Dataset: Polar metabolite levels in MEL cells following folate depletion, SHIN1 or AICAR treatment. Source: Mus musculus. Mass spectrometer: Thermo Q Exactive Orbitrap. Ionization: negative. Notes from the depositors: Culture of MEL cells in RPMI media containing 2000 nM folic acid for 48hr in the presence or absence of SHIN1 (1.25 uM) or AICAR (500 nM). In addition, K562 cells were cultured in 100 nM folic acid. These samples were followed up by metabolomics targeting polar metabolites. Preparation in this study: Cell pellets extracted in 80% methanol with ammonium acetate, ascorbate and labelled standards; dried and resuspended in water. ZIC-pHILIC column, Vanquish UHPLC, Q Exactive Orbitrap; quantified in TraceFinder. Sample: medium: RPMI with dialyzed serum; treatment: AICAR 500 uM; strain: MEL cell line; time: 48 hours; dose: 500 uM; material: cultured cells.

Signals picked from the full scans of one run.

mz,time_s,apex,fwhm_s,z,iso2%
118.998,169,1.1e5,21,-,-
323.062,169,9.6e4,30,-,-
318.046,169,8.4e4,33,-,-
158.082,169,7.9e4,27,-,-
397.099,169,7.8e4,33,-,-
371.073,169,7.5e4,29,-,-
236.031,169,7.4e4,11,-,-
242.030,170,5.3e5,26,-,-
214.072,170,1.6e5,16,-,-
247.034,170,1.1e5,20,-,-
341.062,170,8.8e4,36,-,-
439.073,170,7.4e4,30,-,-
286.056,172,1.1e6,37,1,-
253.046,172,9.6e5,24,1,-
214.035,172,7.2e5,27,1,-
346.078,172,4.9e5,49,-,-
170.046,172,2.4e5,59,-,-
224.020,172,2.3e5,29,-,-
281.041,172,2.2e5,19,-,-
226.072,172,2.2e5,24,-,-
111.020,172,2.2e5,13,-,-
333.046,172,2.0e5,21,-,-
358.078,172,1.2e5,27,-,-
448.090,172,1.0e5,7,-,-
176.028,172,9.0e4,40,-,-
354.083,172,8.3e4,11,-,-
80.012,172,7.6e4,67,-,-
366.068,173,8.3e5,11,1,-
102.019,173,3.3e5,13,-,-
413.084,173,2.6e5,26,-,-
959.023,173,2.2e5,40,-,-
205.054,173,1.7e5,23,-,-
873.674,173,1.5e5,117,-,-
362.073,173,1.4e5,40,-,-
212.084,173,1.4e5,14,-,-
342.046,173,1.4e5,13,-,-
327.083,173,1.4e5,24,-,-
243.051,173,1.3e5,33,-,-
410.094,173,1.1e5,13,-,-
394.062,173,9.5e4,14,-,-
191.056,173,8.6e4,32,-,-
212.075,173,7.8e4,63,-,-
208.061,173,7.6e4,20,-,-
208.025,173,7.2e4,7,-,-
332.062,174,8.6e5,24,-,-
98.025,174,5.7e5,17,-,-
193.062,174,3.6e5,16,-,-
231.014,174,1.4e5,16,-,-
168.975,174,1.3e5,17,-,-
384.078,174,8.3e4,7,-,-
163.051,174,8.1e4,29,-,-
197.064,174,8.1e4,13,-,-
419.083,174,8.0e4,6,-,-
385.089,174,7.8e4,30,-,-
267.046,174,7.7e4,13,-,-
200.020,176,1.0e6,16,1,-
143.071,176,9.0e4,63,-,-
98.001,176,8.7e4,13,-,-
959.525,177,1.5e5,13,-,-
165.030,177,1.0e5,19,-,-
418.080,179,6.0e5,13,-,-
140.046,179,3.6e5,11,-,-
360.093,179,2.5e5,31,-,-
333.065,179,1.6e5,23,-,-
258.025,179,8.1e4,17,-,-
255.025,179,7.6e4,17,-,-
108.020,179,7.3e4,9,-,-
157.062,180,1.1e6,20,1,-
213.051,180,7.3e5,27,-,-
244.046,180,4.5e5,51,-,-
229.046,180,4.3e5,21,1,-
449.074,180,2.7e5,16,-,-
231.051,180,2.3e5,27,-,-
417.083,180,1.9e5,16,-,-
81.046,180,1.7e5,13,-,-
290.051,180,1.4e5,29,-,-
378.104,180,1.4e5,33,-,-
436.090,180,9.6e4,16,-,-
177.040,180,8.4e4,24,-,-
261.061,180,8.3e4,44,-,-
142.998,182,1.0e6,7,1,-
98.996,182,9.7e5,20,-,-
273.025,182,8.9e5,23,1,-
123.056,182,7.0e5,17,-,-
335.025,182,6.2e5,10,1,-
311.052,182,5.7e5,23,-,-
291.035,182,3.9e5,23,-,-
386.073,182,3.2e5,26,-,-
308.012,182,2.5e5,13,-,-
96.009,182,2.3e5,16,-,-
189.051,182,2.1e5,17,-,-
256.057,182,1.6e5,23,-,-
166.051,182,1.2e5,21,-,-
224.031,182,1.2e5,23,-,-
345.094,182,8.1e4,26,-,-
169.025,182,7.6e4,47,-,-
960.027,182,7.5e4,42,-,-
475.089,182,7.3e4,9,-,-
304.067,183,3.9e5,24,-,-
861.121,183,2.7e5,10,-,-
